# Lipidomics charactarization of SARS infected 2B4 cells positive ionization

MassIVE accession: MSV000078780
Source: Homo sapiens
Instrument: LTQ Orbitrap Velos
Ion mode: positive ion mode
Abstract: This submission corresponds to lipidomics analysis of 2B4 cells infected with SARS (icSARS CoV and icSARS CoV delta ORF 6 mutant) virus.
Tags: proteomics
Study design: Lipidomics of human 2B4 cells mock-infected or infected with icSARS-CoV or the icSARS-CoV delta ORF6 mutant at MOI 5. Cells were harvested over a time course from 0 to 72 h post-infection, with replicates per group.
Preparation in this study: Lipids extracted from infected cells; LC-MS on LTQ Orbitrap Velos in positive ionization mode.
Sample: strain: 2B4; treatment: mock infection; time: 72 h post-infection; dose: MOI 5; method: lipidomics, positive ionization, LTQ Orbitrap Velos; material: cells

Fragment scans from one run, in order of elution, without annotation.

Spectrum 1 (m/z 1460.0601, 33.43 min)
704.5751;5
705.5760;9
706.5687;5
730.5706;100
744.5931;14
754.6097;7
755.5779;11
756.6058;8
913.6564;6
1401.0909;4

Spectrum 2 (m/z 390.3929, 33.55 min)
113.8939;10
148.0757;50
166.0862;100
237.2985;10
292.2992;47
354.7726;12
357.0420;11
361.8737;12
372.3647;20

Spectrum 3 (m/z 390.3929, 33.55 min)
166.0530;38
334.1742;3
372.3776;12
373.3911;100

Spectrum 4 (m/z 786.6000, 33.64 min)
183.9937;100
601.5253;23
632.6206;4
645.4761;15
727.4289;10
767.8456;3
768.6046;42
769.5806;5
786.5950;3

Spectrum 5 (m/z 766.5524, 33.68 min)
183.9954;100
184.9740;11
186.0965;3
364.3068;5
375.2952;12
403.2651;14
581.6627;3
623.5274;5
624.5790;4
625.5709;84
679.4832;37
706.5729;4
707.4786;3
748.5417;28
749.5973;10

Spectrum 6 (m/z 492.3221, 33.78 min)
236.2162;12
252.2958;4
253.2975;4
254.1724;4
262.2169;10
263.2458;13
264.2356;45
282.2829;4
435.3166;15
436.2881;27
437.1735;15
462.5305;9
473.4822;17
474.5009;100
475.3266;78

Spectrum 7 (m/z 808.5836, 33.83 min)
183.9900;100
184.9781;5
482.3355;17
537.3293;5
621.4407;4
649.4330;8
650.4545;12
667.5324;5
790.5579;65

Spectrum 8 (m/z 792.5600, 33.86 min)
184.0567;25
605.6205;13
606.6326;19
607.6169;100
608.2429;4
651.5942;4
774.6420;6

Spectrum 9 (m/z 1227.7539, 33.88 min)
366.1453;19
520.6079;15
521.5540;12
752.5256;12
753.5178;12
844.7267;34
862.7838;11
899.7623;15
900.7704;44
912.4259;19
990.7348;11
1006.7621;52
1008.6534;12
1024.7489;22
1065.8799;11
1098.7954;11
1154.8689;36
1164.9287;32
1209.7220;100
1210.8824;14
1213.2463;13
1214.3861;18

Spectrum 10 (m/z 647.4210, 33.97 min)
479.2343;11
535.2967;74
591.3594;100
647.4224;62

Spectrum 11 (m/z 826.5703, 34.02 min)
102.0548;3
132.1382;100
184.0731;69
222.0132;5
341.3042;12
627.5329;7

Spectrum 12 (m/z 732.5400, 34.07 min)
184.0213;100
185.0049;27
185.9962;11

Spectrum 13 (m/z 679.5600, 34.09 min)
184.0231;100
185.0245;28
186.0543;8
567.3461;10
595.4247;5
605.4046;8
607.4229;7
623.4036;74
661.4831;98
662.5391;4

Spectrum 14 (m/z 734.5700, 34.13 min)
184.0115;100
184.9771;6
186.0260;5
480.3445;14
496.3237;3
549.4707;4
593.5293;6
716.5541;10

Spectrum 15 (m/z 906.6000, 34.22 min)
184.0574;28
244.2909;4
283.1076;13
311.2792;5
578.6576;4
605.6622;12
632.5563;4
635.6666;4
645.5865;6
646.6200;25
687.5780;4
788.4871;11
819.6530;8
821.5778;5
832.6363;4
846.8490;4
847.6412;4
862.5060;6
870.5640;5
872.5348;5
888.6408;100
889.6404;28

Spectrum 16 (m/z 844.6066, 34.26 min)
264.2569;12
502.5265;14
520.5601;14
659.6485;100
660.3978;3

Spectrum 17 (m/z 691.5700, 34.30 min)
184.0731;100
185.0768;25
186.0776;12

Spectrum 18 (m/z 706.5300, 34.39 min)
184.0213;100
185.0084;25
186.0004;10
688.5531;3

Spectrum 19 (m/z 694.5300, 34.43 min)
184.0733;100
185.0769;27
186.0776;13

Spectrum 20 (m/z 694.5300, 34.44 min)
184.0122;100
184.9953;30
185.9996;15
336.2050;6
570.5574;3
638.3596;4
676.5411;5

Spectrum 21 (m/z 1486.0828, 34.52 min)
730.5791;91
744.5942;13
756.6080;100
770.6109;14
781.7286;3
782.6494;3
913.6891;4
939.6884;5
1427.1702;7

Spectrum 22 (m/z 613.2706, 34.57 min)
239.1548;44
327.2715;12
339.9612;17
488.5164;4
556.4647;3
557.3520;20
594.5657;5
596.1336;100
596.7787;4

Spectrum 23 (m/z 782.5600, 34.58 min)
184.0430;100
185.0107;19
186.0189;5
641.5677;10
723.5556;5
764.5713;5

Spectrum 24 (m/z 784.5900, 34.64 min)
183.9990;100
185.0563;4
464.3809;4
482.3809;8
599.5165;5
643.5383;26
723.5061;7
725.5179;6
741.5668;3
766.5829;25

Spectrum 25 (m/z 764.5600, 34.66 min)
184.0048;100
184.9692;6
578.5620;4
579.5684;31
581.4810;3
605.6400;5
621.5250;4
622.5526;5
623.5307;66
627.5134;3
705.5415;4
746.5753;10

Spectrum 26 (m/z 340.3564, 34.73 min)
81.1011;15
95.0791;22
97.1018;14
109.1442;18
111.1476;10
121.0373;21
123.0714;9
135.0581;28
149.1009;18
153.0965;8
163.0897;12
165.1166;10
177.1018;11
247.1930;53
248.2138;22
265.2171;100
266.2289;45
284.1311;19
304.2974;15
321.2656;8
322.2658;46
323.2863;16

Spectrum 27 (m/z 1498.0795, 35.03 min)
692.6265;4
718.5747;78
732.6132;10
780.5668;100
794.5991;15
806.7235;6
901.6262;6
963.6162;5
1439.0735;7

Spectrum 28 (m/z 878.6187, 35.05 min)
536.5341;30
554.5211;4
577.5662;12
578.5780;4
579.5906;15
605.6964;14
698.6069;3
819.5327;9
860.6496;100
861.7963;6

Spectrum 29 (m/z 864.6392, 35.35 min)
184.0731;100
185.0760;5
256.2628;6
283.7241;3
284.2944;13
289.0825;5
302.3044;5
379.7888;3
445.0861;3
519.0870;3
519.6153;4
522.5234;72
540.5376;5
801.9210;3
857.7335;3

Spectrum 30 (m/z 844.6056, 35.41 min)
264.2288;10
502.5023;12
520.5286;12
659.6302;100
660.3567;3

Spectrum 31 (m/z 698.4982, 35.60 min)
298.2947;5
518.4930;15
536.5193;6
639.5034;3
680.6293;12
681.5070;100

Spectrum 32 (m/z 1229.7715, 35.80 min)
366.1843;23
522.6748;22
540.5618;100
573.3732;7
702.6544;22
743.7266;9
864.6183;42
876.6033;11
905.7246;12
931.3961;10
1025.4851;7
1026.7164;86
1047.7943;13
1067.7295;15
1082.8094;13
1089.0205;7
1150.1594;7
1166.7910;7
1169.8048;8
1211.0616;7
1211.8501;32
1214.3518;9

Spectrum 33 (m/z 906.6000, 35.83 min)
283.1564;7
309.3237;8
311.2396;8
484.5366;6
522.2885;10
550.4834;7
604.6571;19
605.6537;26
607.6792;27
645.5165;6
646.5602;68
663.6541;7
688.7283;6
721.6301;13
734.5165;8
765.6302;10
832.7136;21
850.6719;11
877.6560;9
888.6828;100
889.8467;37
895.9308;8

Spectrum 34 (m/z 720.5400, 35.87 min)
184.0731;100
185.0768;24
186.0775;10

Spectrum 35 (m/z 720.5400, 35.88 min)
184.0310;100
185.0370;29
186.0333;12
336.2159;67
362.2222;6
364.2302;8
385.2766;34
579.6096;3
702.5233;16

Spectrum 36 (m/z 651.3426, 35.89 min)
184.0158;6
193.0650;4
277.2322;8
295.2530;85
321.9948;38
341.2834;7
356.9870;4
459.3233;3
539.3087;6
594.4436;5
595.3719;95
632.7133;6
634.2402;100

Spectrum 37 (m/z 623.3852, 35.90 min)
104.1070;3
399.1350;4
455.1974;31
511.2605;100
567.3229;12

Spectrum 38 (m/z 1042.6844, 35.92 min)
538.5952;24
556.5423;100
718.6620;18
880.7166;23
1042.6892;9

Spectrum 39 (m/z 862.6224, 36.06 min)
94.0869;4
121.9520;5
182.1897;8
184.0732;100
207.9974;10
236.0291;6
264.2694;11
297.7611;5
385.3010;6
626.1129;4
764.0104;6
775.5253;8
791.0815;5
810.5120;5

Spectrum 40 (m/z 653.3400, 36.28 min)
145.0802;3
185.2094;4
199.1414;3
279.2907;3
295.2444;46
296.2776;18
297.2459;24
321.9460;14
322.9995;9
323.9695;25
341.2645;16
367.3612;6
369.2860;7
507.5048;3
528.3755;3
541.3540;3
596.3837;18
597.3844;52
634.7996;25
636.2142;100

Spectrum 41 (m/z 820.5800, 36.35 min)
184.0226;100
633.6216;7
634.6006;11
635.6169;60
761.5975;3
802.6343;5

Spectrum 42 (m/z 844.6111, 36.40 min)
184.0732;10
252.2684;12
264.2684;100
282.2790;11
502.4982;4
504.5135;7
520.5081;7
659.5967;8

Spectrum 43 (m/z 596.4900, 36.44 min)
104.1069;100
105.1101;31
106.1105;3
184.0732;17
185.0769;5
596.4919;32

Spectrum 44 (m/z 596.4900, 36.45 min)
183.9760;12
270.2524;17
304.3345;4
311.1444;3
337.2261;4
455.2891;5
484.3297;5
519.5754;4
536.7571;3
537.5239;12
539.3900;12
540.3178;100
541.3198;6
560.7518;4
578.4233;50
579.5328;24

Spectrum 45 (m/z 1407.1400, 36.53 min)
703.5829;100
704.5847;99
717.6523;3
718.6395;5
886.6699;54
887.6744;77

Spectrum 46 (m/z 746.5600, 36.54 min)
184.0014;100
185.0079;24
185.9974;10
359.2266;4
362.2062;52
385.2466;20
388.2333;18
605.5461;9
728.5269;12

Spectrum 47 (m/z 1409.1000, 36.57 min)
703.6201;66
704.6185;8
705.6741;6
706.6063;81
717.6438;3
720.6222;9
887.7112;4
888.9429;8
889.6858;100

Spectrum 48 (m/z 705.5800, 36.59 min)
184.0732;100
185.0769;26
186.0777;11

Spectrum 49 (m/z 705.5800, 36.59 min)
184.0056;100
185.0115;34
186.0081;13
687.5897;20

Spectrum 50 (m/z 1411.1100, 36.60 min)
703.6783;34
704.6278;63
705.6337;38
706.5679;47
707.5661;87
708.5538;42
720.6041;5
721.7152;8
722.6367;5
889.5989;43
890.6444;100
891.6323;72
1352.1344;6

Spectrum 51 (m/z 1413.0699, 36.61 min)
706.5314;100
707.5481;92
708.5151;5
720.5684;15
721.5830;12
889.6777;6
890.6353;7
892.5823;4
893.6708;3
1354.0485;4

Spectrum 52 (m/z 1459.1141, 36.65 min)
703.6189;57
717.7222;4
756.6321;86
770.6753;9
939.6870;100

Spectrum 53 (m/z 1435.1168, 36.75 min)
703.6127;58
732.5676;81
746.6100;8
914.6945;5
915.6620;100

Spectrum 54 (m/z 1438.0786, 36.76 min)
703.5950;3
704.6224;6
705.8575;9
706.5721;90
707.6093;3
720.5736;14
731.5604;3
732.5756;100
733.4478;9
734.6396;7
746.6129;14
889.6691;5
915.6205;7
916.6855;4
917.6887;8
918.6843;4
1379.0553;6

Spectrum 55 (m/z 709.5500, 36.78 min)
184.0731;100
185.0768;36
186.0775;29
187.0812;4

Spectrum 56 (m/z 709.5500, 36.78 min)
184.0190;100
185.0147;46
186.0381;36
187.0143;6

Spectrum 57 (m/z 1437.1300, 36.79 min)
703.6261;43
704.6313;63
705.6964;41
706.5859;20
707.5707;18
719.7000;3
730.5504;20
731.6766;18
732.6157;47
733.5952;93
734.6775;60
745.6046;4
746.6543;5
747.6606;10
748.6797;7
887.7689;4
915.6665;38
916.6671;96
917.7032;100
1378.0306;5

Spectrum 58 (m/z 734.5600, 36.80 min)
184.0211;100
185.0040;28
186.0096;11
376.2523;3

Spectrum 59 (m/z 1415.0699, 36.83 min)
706.5404;46
707.5802;89
708.5656;100
709.6011;44
720.5558;6
721.5981;16
722.5666;15
723.5576;7
890.6934;4
891.6776;8
892.7520;4
1356.0682;6

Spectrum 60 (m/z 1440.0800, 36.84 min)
706.5691;60
707.5919;85
708.5892;56
720.6315;8
721.5974;11
722.6017;8
732.6097;52
733.5853;100
734.6089;69
746.6876;7
747.6153;14
748.6346;9
890.6403;7
891.7837;4
916.6576;5
917.6777;6
1381.1296;10

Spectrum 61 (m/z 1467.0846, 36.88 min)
703.6899;56
706.6088;38
707.5994;27
732.6697;41
733.6145;88
734.6414;87
735.6808;24
747.7119;12
748.6331;12
758.7374;6
760.6456;36
761.6799;35
763.7151;14
764.6777;98
775.8401;6
778.7636;6
917.7946;6
918.6550;5
945.8478;6
947.1031;7
947.8127;100
1408.1455;17

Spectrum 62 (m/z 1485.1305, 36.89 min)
703.5946;48
704.5929;3
778.5734;3
780.5891;5
781.6520;7
782.5934;77
796.6891;7
964.6836;8
965.6630;100
966.3535;5

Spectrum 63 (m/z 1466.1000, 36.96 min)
706.5895;7
732.6141;57
733.6159;100
734.6197;60
746.6302;8
747.6362;13
748.6246;8
760.6469;11
916.7668;4
917.7767;4
1407.1876;6
